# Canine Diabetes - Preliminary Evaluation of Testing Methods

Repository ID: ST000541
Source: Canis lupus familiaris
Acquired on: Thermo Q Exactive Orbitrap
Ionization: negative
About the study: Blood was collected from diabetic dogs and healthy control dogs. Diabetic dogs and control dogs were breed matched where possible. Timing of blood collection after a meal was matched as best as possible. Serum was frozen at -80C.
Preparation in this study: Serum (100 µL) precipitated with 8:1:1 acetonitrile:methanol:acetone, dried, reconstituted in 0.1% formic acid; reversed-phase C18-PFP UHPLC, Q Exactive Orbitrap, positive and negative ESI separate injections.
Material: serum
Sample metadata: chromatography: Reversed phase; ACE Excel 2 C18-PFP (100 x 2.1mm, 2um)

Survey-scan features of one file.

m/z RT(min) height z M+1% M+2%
89.0751 4.33 8.4e4 - - -
128.0353 4.34 2.0e5 - - -
89.0096 4.35 2.6e5 - - -
240.9277 4.38 1.4e5 - - -
89.0750 4.39 8.7e4 - - -
88.8991 4.39 8.7e4 - - -
92.0066 4.43 2.0e5 - - -
262.9355 4.46 4.9e5 - - -
89.0751 4.47 1.3e5 - - -
88.9010 4.47 8.2e4 - - -
88.8989 4.48 9.6e4 - - -
172.9404 4.49 2.6e5 1 3 -
88.9654 4.49 2.4e5 - - -
89.0100 4.55 2.3e5 - - -
92.0066 4.65 2.0e5 - - -
89.0100 4.66 2.3e5 - - -
131.0349 4.67 3.8e5 - - -
146.9611 4.69 2.8e5 - - -
255.8220 4.71 7.5e4 - - -
164.8360 4.71 1.0e5 - - -
160.8420 4.72 3.3e5 - - -
162.8390 4.72 3.0e5 - - -
89.0098 4.72 2.1e5 - - -
382.0988 4.75 2.4e5 - - -
89.0097 4.77 2.7e5 - - -
88.8989 4.79 9.1e4 - - -
89.0750 4.80 1.2e5 - - -
89.0098 4.83 2.4e5 - - -
240.9105 4.84 8.8e4 1 9 -
88.8993 4.84 7.3e4 - - -
89.0750 4.84 8.8e4 - - -
92.0066 4.87 2.1e5 - - -
117.0556 4.90 5.6e5 1 6 -
89.0093 4.90 2.4e5 - - -
92.0066 4.92 2.1e5 - - -
134.9938 4.95 2.8e5 - - -
268.9525 4.97 7.1e4 - - -
92.0066 4.97 2.2e5 - - -
88.9653 4.98 2.6e5 - - -
89.0112 4.98 1.6e5 - - -
88.8995 4.98 1.1e5 - - -
100.9879 5.00 1.6e5 - - -
89.0751 5.04 1.2e5 - - -
89.0766 5.06 9.1e4 - - -
88.9010 5.06 8.4e4 - - -
196.9205 5.08 9.5e4 - - -
203.0560 5.08 7.5e4 - - -
88.9654 5.13 2.5e5 - - -
186.9648 5.17 2.1e5 - - -
89.0094 5.18 2.6e5 - - -
89.0755 5.19 7.4e4 - - -
89.0753 5.23 1.1e5 - - -
88.8988 5.23 8.2e4 - - -
92.0066 5.25 2.0e5 - - -
216.9299 5.26 1.6e5 - - -
117.0557 5.28 8.1e4 - - -
88.9651 5.29 2.4e5 - - -
89.0748 5.33 1.3e5 - - -
88.8992 5.34 1.0e5 - - -
92.0066 5.35 1.9e5 - - -
307.9288 5.37 9.5e4 - - -
89.0752 5.40 8.0e4 - - -
88.8994 5.43 8.5e4 - - -
153.0227 5.49 2.5e5 - - -
222.9469 5.49 9.3e4 - - -
89.0755 5.54 9.7e4 - - -
88.9651 5.55 2.4e5 - - -
88.9668 5.58 1.6e5 - - -
88.8989 5.58 9.6e4 - - -
89.0749 5.58 9.2e4 - - -
88.9654 5.61 2.1e5 - - -
88.9009 5.61 7.2e4 - - -
145.0506 5.64 8.0e4 - - -
302.0659 5.65 1.6e5 1 12 -
312.0949 5.66 3.5e5 1 12 -
92.0066 5.66 2.0e5 - - -
92.0066 5.69 1.9e5 - - -
88.9651 5.70 2.3e5 - - -
89.0749 5.71 8.8e4 - - -
88.8993 5.74 8.1e4 - - -
117.0557 5.75 4.4e5 - - -
100.9879 5.81 1.1e5 - - -
89.0747 5.83 7.2e4 - - -
288.0522 5.83 1.2e5 1 14 -
221.0683 5.83 1.8e5 - - -
88.8995 5.83 8.9e4 - - -
189.9992 5.84 8.1e4 - - -
222.0604 5.84 1.0e5 1 8 -
224.9627 5.85 7.7e4 - - -
160.8420 5.86 3.5e5 1 3 96
100.9879 5.87 1.2e5 - - -
92.0250 5.87 9.7e4 - - -
245.1140 5.88 7.5e4 1 10 -
267.0734 5.88 7.5e4 - - -
89.0749 5.89 1.0e5 - - -
88.8992 5.89 8.2e4 - - -
89.0767 5.90 7.6e4 - - -
92.0250 5.91 1.2e5 - - -
100.9879 5.93 9.0e4 - - -
164.8360 5.95 1.0e5 - - -
